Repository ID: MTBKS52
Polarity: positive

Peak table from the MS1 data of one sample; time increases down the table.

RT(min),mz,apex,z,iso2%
15.86,597.610,2.1e1,-,-
15.86,657.621,1.9e1,-,-
15.86,140.967,1.3e1,-,-
15.86,493.453,9.1e0,-,-
15.86,526.532,4.0e1,-,-
15.86,534.506,4.0e1,-,-
15.86,714.693,2.1e1,-,-
15.86,103.961,1.9e1,-,-
15.86,706.726,1.9e1,-,-
15.87,524.528,4.2e1,-,-
15.87,633.615,3.8e1,-,-
15.87,610.620,3.7e1,-,-
15.87,526.539,3.6e1,1,-
15.87,637.658,3.0e1,-,-
15.87,716.717,2.9e1,-,-
15.87,601.560,1.7e1,-,-
15.87,468.456,1.3e1,-,-
15.88,536.523,5.2e1,-,-
15.88,662.659,4.6e1,-,-
15.88,510.505,3.6e1,-,-
15.88,546.503,2.9e1,-,-
15.88,145.958,2.5e1,-,-
15.88,542.577,2.2e1,-,-
15.88,250.183,1.5e1,-,-
15.88,114.017,9.1e0,-,-
15.89,636.646,5.0e1,-,-
15.89,686.646,3.1e1,-,-
15.89,656.620,3.1e1,-,-
15.89,537.523,3.0e1,-,-
15.89,525.519,2.4e1,-,-
15.89,599.522,2.1e1,-,-
15.89,458.473,1.6e1,-,-
15.89,453.786,1.4e1,-,-
15.90,642.608,2.6e1,-,-
15.90,498.501,2.4e1,-,-
15.90,712.693,1.8e1,-,-
15.91,678.691,4.2e1,-,-
15.91,508.481,3.0e1,-,-
15.91,702.693,2.8e1,-,-
15.91,284.914,2.1e1,-,-
15.91,506.474,1.9e1,-,-
15.91,136.025,1.8e1,-,-
15.91,513.520,1.8e1,-,-
15.91,497.487,1.6e1,-,-
15.91,646.626,4.3e1,-,-
15.91,577.559,4.2e1,-,-
15.91,595.597,3.9e1,-,-
15.91,676.669,3.4e1,-,-
15.91,639.662,1.9e1,-,-
15.92,588.552,4.3e1,-,-
15.92,619.593,3.5e1,-,-
15.92,638.675,3.3e1,-,-
15.92,649.648,3.2e1,-,-
15.92,357.275,2.8e1,-,-
15.92,142.995,2.2e1,-,-
15.92,598.633,1.8e1,-,-
15.92,723.675,1.4e1,-,-
15.92,669.621,1.0e1,-,-
15.93,650.659,4.9e1,-,-
15.93,603.575,3.4e1,-,-
15.93,520.488,2.9e1,-,-
15.93,186.987,2.9e1,-,-
15.93,589.553,2.8e1,-,-
15.93,690.696,2.6e1,-,-
15.93,626.656,2.1e1,-,-
15.93,286.914,1.2e1,-,-
15.94,630.607,4.1e1,-,-
15.94,313.244,2.6e1,-,-
15.94,182.196,2.5e1,-,-
15.94,698.678,1.9e1,-,-
15.94,327.250,1.7e1,-,-
15.95,582.590,5.1e1,-,-
15.95,548.513,3.9e1,-,-
15.95,614.565,3.7e1,-,-
15.95,243.893,3.7e1,-,-
15.95,443.332,2.2e1,-,-
15.95,466.430,2.0e1,-,-
15.95,694.737,1.9e1,-,-
15.95,273.172,1.0e1,-,-
15.96,524.519,4.6e1,-,-
15.96,496.487,3.1e1,-,-
15.96,101.009,1.3e1,-,-
15.96,149.029,9.1e0,-,-
15.96,458.476,9.1e0,-,-
15.97,638.661,4.6e1,-,-
15.97,660.651,4.3e1,-,-
15.97,357.267,2.5e1,-,-
15.97,509.488,1.9e1,-,-
15.97,102.133,1.8e1,-,-
15.97,514.538,1.6e1,-,-
15.97,530.479,1.4e1,-,-
15.97,495.480,1.4e1,-,-
15.97,581.587,4.5e1,-,-
15.97,528.547,2.2e1,-,-
15.97,613.543,2.1e1,-,-
15.97,718.719,1.9e1,-,-
15.97,513.526,1.3e1,-,-
15.98,675.659,2.2e1,-,-
15.98,542.572,2.1e1,-,-
15.98,165.999,1.4e1,-,-
15.99,574.536,4.5e1,-,-
15.99,141.989,3.8e1,-,-
15.99,579.569,3.7e1,-,-
15.99,692.706,3.1e1,-,-
15.99,532.502,2.2e1,-,-
15.99,355.283,1.3e1,-,-
15.99,691.532,1.0e1,-,-
16.00,600.420,5.1e1,-,-
16.00,599.425,4.0e1,-,-
16.00,521.478,2.6e1,-,-
16.00,651.661,2.5e1,-,-
16.00,583.601,2.4e1,-,-
16.00,569.582,2.2e1,-,-
16.00,482.471,1.9e1,-,-
16.00,441.332,1.5e1,-,-
16.00,479.429,1.2e1,-,-
16.01,406.336,5.2e1,-,-
16.01,674.660,4.2e1,-,-
16.01,599.414,4.1e1,-,-
16.01,522.510,3.8e1,-,-
16.01,593.589,3.5e1,-,-
16.01,676.680,3.3e1,-,-
16.01,621.619,3.2e1,-,-
16.01,535.502,2.6e1,-,-
16.01,659.627,2.6e1,-,-
16.01,547.493,2.2e1,-,-
16.01,112.091,1.8e1,-,-
16.01,245.885,1.7e1,-,-
16.01,513.533,1.3e1,-,-
16.01,499.508,1.2e1,-,-
16.02,646.628,4.7e1,-,-
16.02,596.613,4.4e1,-,-
16.02,600.558,3.1e1,-,-
16.02,640.591,2.7e1,-,-
16.02,671.632,2.4e1,-,-
16.02,665.684,2.1e1,-,-
16.02,558.499,1.9e1,-,-
16.02,500.531,1.5e1,-,-
16.02,636.636,4.8e1,-,-
16.02,145.962,2.6e1,-,-
16.02,561.516,2.0e1,-,-
16.03,538.535,5.2e1,1,-
16.03,660.645,4.5e1,-,-
16.03,141.985,4.3e1,-,-
16.03,706.712,2.1e1,-,-
16.03,730.702,2.0e1,-,-
16.03,484.498,1.8e1,-,-
16.04,243.889,4.3e1,-,-
16.04,508.497,2.9e1,-,-
16.04,401.297,2.6e1,-,-
16.04,142.995,2.5e1,-,-
16.04,413.284,2.4e1,-,-
16.04,518.473,2.0e1,-,-
16.04,284.918,1.9e1,-,-
16.04,531.454,1.8e1,-,-
16.04,141.960,1.5e1,-,-
16.04,424.381,1.5e1,-,-
16.05,634.628,5.3e1,-,-
16.05,607.604,4.5e1,-,-
16.05,579.576,3.4e1,-,-
16.05,182.196,3.3e1,-,-
16.05,429.313,3.2e1,-,-
16.05,649.654,2.8e1,-,-
16.05,312.326,2.1e1,-,-
16.05,453.788,1.9e1,-,-
16.05,712.650,1.7e1,-,-
16.05,489.354,1.3e1,-,-
16.06,563.535,4.2e1,-,-
16.06,595.600,3.9e1,-,-
16.06,551.537,3.2e1,-,-
16.06,670.642,3.2e1,-,-
16.06,498.503,2.9e1,-,-
16.06,651.651,2.7e1,-,-
16.06,217.112,1.8e1,-,-
16.06,654.692,1.4e1,-,-
16.06,149.026,9.9e0,-,-
16.07,624.636,5.1e1,-,-
16.07,496.488,3.1e1,-,-
16.07,584.607,2.8e1,-,-
16.07,569.596,2.7e1,-,-
16.07,714.671,2.4e1,-,-
16.07,223.994,2.3e1,-,-
16.07,668.611,2.0e1,-,-
16.07,532.489,1.8e1,-,-
16.07,707.503,1.7e1,-,-
16.07,724.680,1.3e1,-,-
16.08,609.606,4.4e1,-,-
16.08,619.597,3.7e1,-,-
16.08,520.492,3.1e1,-,-
16.08,706.704,2.9e1,-,-
16.08,657.607,2.7e1,-,-
16.08,146.984,3.8e1,-,-
16.08,589.551,3.3e1,-,-
16.08,553.557,3.1e1,-,-
16.08,587.532,2.0e1,-,-
16.08,708.709,1.7e1,-,-
16.08,702.560,1.3e1,-,-
16.08,504.455,1.3e1,-,-
16.08,170.100,1.2e1,-,-
16.08,327.263,1.1e1,-,-
16.09,536.527,4.6e1,-,-
16.09,574.543,3.4e1,-,-
16.09,643.592,2.6e1,-,-
16.09,716.720,2.2e1,-,-
16.09,541.564,2.0e1,-,-
16.09,547.486,2.0e1,-,-
16.09,527.555,1.9e1,-,-
16.09,715.216,1.7e1,-,-
16.09,514.539,1.5e1,-,-
16.10,614.561,4.9e1,-,-
16.10,413.278,3.0e1,-,-
16.10,690.703,3.0e1,-,-
16.10,141.002,3.0e1,-,-
16.10,654.606,2.5e1,-,-
16.10,598.639,2.1e1,-,-
16.10,571.486,1.3e1,-,-
16.10,366.327,1.1e1,-,-
16.11,664.672,4.2e1,-,-
16.11,663.659,2.6e1,-,-
16.11,391.288,1.8e1,-,-
16.11,928.245,1.2e1,-,-
16.12,607.595,4.2e1,-,-
16.12,512.522,3.3e1,-,-
16.12,407.345,2.3e1,-,-
16.12,718.704,2.2e1,-,-
16.13,648.650,4.8e1,-,-
16.13,579.569,4.6e1,-,-
16.13,540.549,3.8e1,-,-
16.13,674.661,3.7e1,-,-
16.13,688.679,3.5e1,-,-
16.13,141.984,3.1e1,-,-
16.13,401.290,2.7e1,-,-
16.13,525.517,2.3e1,-,-
16.13,102.130,2.1e1,-,-
16.13,523.511,1.8e1,-,-
16.13,698.672,1.7e1,-,-
16.13,542.556,2.2e1,-,-
16.13,102.091,1.5e1,-,-
16.14,184.991,5.0e1,-,-
16.14,662.657,4.8e1,-,-
16.14,593.592,4.1e1,-,-
16.14,635.636,3.9e1,-,-
16.14,565.560,3.6e1,-,-
16.14,617.581,3.4e1,-,-
16.14,583.606,2.9e1,-,-
16.14,140.997,2.9e1,-,-
16.14,627.567,2.3e1,-,-
16.14,517.451,1.6e1,-,-
16.14,511.516,1.6e1,-,-
16.15,630.607,4.5e1,-,-
16.15,524.518,4.4e1,-,-
16.15,730.712,2.1e1,-,-
16.15,497.484,1.7e1,-,-
16.15,138.988,9.5e0,-,-
16.16,619.600,4.8e1,-,-
16.16,357.269,2.8e1,-,-
16.16,136.028,1.9e1,-,-
16.16,245.891,1.9e1,-,-
16.16,473.350,1.4e1,-,-
16.17,616.583,4.5e1,-,-
16.17,182.968,4.1e1,-,-
16.17,633.614,4.0e1,-,-
16.17,676.675,3.9e1,-,-
16.17,496.485,3.0e1,-,-
16.17,649.661,2.8e1,-,-
16.17,615.552,2.4e1,-,-
16.17,413.267,2.1e1,-,-
16.17,587.530,1.8e1,-,-
16.17,223.997,1.7e1,-,-
16.17,101.508,1.2e1,-,-
16.17,446.321,1.0e1,-,-
16.18,537.523,3.3e1,-,-
16.18,508.500,2.6e1,-,-
16.18,113.016,2.3e1,-,-
16.18,544.490,1.8e1,-,-
16.18,284.303,1.8e1,-,-
16.18,371.275,1.7e1,-,-
16.18,611.649,1.4e1,-,-
16.18,495.331,1.1e1,-,-
16.19,650.654,4.8e1,-,-
16.19,673.640,2.9e1,-,-
16.19,692.712,2.6e1,-,-
16.19,715.211,2.1e1,-,-
16.19,518.466,2.1e1,-,-
16.19,310.313,1.8e1,-,-
16.19,685.619,1.7e1,-,-
16.19,600.430,1.5e1,-,-
16.19,366.319,1.0e1,-,-
16.19,522.506,3.7e1,-,-
16.19,575.536,3.2e1,-,-
16.19,665.671,2.7e1,-,-
16.19,659.630,2.5e1,-,-
16.19,572.431,1.4e1,-,-
16.19,149.026,1.1e1,-,-
16.20,610.631,5.2e1,-,-
16.20,636.650,5.2e1,-,-
16.20,534.506,3.7e1,-,-
16.20,549.519,2.7e1,-,-
16.20,482.463,2.5e1,-,-
16.20,677.671,2.5e1,-,-
16.20,680.713,2.5e1,-,-
16.20,539.541,2.3e1,-,-
16.21,569.595,2.9e1,-,-
16.21,401.296,2.2e1,-,-
16.21,667.702,1.9e1,-,-
16.21,492.457,1.8e1,-,-
16.22,678.700,4.3e1,-,-
16.22,586.532,4.2e1,-,-
16.22,700.670,2.8e1,-,-
16.22,684.656,2.4e1,-,-
16.22,112.088,1.9e1,-,-
16.22,521.484,1.9e1,-,-
16.23,644.614,4.4e1,-,-
16.23,570.591,1.9e1,-,-
16.23,724.653,1.6e1,-,-
16.23,355.291,1.2e1,-,-
16.24,630.604,4.1e1,-,-
16.24,563.539,2.8e1,-,-
16.24,413.279,2.4e1,-,-
16.24,671.637,2.2e1,-,-
16.24,341.273,2.0e1,-,-
16.24,542.569,1.7e1,-,-
16.24,186.982,1.6e1,-,-
16.24,750.523,1.0e1,-,-
16.24,513.516,9.1e0,-,-
16.24,588.558,4.5e1,-,-
16.24,182.969,2.8e1,-,-
16.24,533.488,2.1e1,-,-
16.24,509.502,1.8e1,-,-
16.24,527.549,1.8e1,-,-
16.24,391.292,1.7e1,-,-
16.25,652.675,4.3e1,-,-
16.25,595.594,4.1e1,-,-
16.25,633.605,3.6e1,-,-
16.25,573.513,2.6e1,-,-
16.25,714.684,2.4e1,-,-
16.25,443.335,2.2e1,-,-
16.25,640.689,1.8e1,-,-
16.25,470.467,1.7e1,-,-
16.25,514.535,1.6e1,-,-
16.25,464.425,1.4e1,-,-
16.26,487.358,2.1e1,-,-
16.26,558.500,2.1e1,-,-
16.26,669.631,2.0e1,-,-
16.26,495.339,1.7e1,-,-
16.26,453.787,1.1e1,-,-
16.27,649.649,3.4e1,-,-
16.27,560.531,2.9e1,-,-
16.27,641.586,2.3e1,-,-
16.27,715.211,1.9e1,-,-
16.28,646.630,4.7e1,-,-
16.28,623.636,4.6e1,-,-
16.28,579.561,4.3e1,-,-
16.28,676.685,3.8e1,-,-
16.28,631.595,3.3e1,-,-
16.28,569.581,2.9e1,-,-
16.28,539.528,2.6e1,-,-
16.28,407.336,2.1e1,-,-
16.28,665.685,1.9e1,-,-
16.28,504.440,1.3e1,-,-
16.29,602.571,4.9e1,-,-
16.29,614.558,3.8e1,-,-
16.29,509.481,2.4e1,-,-
16.29,526.424,1.7e1,-,-
16.29,519.464,1.4e1,-,-
16.29,105.958,1.2e1,-,-
16.30,536.514,3.8e1,-,-
16.30,603.568,3.5e1,-,-
16.30,103.960,2.7e1,-,-
16.30,611.638,2.5e1,-,-
16.30,643.590,2.2e1,-,-
16.30,708.638,1.8e1,-,-
16.30,572.443,1.7e1,-,-
16.30,742.727,1.5e1,-,-
16.30,113.019,1.3e1,-,-
16.30,757.695,1.3e1,-,-
16.30,481.463,1.2e1,-,-
16.30,562.530,4.0e1,-,-
16.30,688.674,2.8e1,-,-
16.30,625.649,2.7e1,-,-
16.30,645.600,2.7e1,-,-
16.30,528.552,1.2e1,-,-
16.31,540.551,3.9e1,-,-
16.31,182.194,3.6e1,-,-
16.31,600.545,3.1e1,-,-
16.31,186.986,1.4e1,-,-
16.31,768.724,1.4e1,-,-
16.31,228.198,1.2e1,-,-
16.32,554.573,4.5e1,-,-
16.32,112.089,1.5e1,-,-
16.33,646.622,5.2e1,-,-
16.33,651.667,3.9e1,-,-
16.33,553.553,3.1e1,-,-
16.33,313.246,2.9e1,-,-
16.33,273.176,2.3e1,-,-
16.33,671.614,2.2e1,-,-
16.33,679.438,1.8e1,-,-
16.33,410.357,1.6e1,-,-
16.33,527.557,1.2e1,-,-
16.33,667.695,1.0e1,-,-
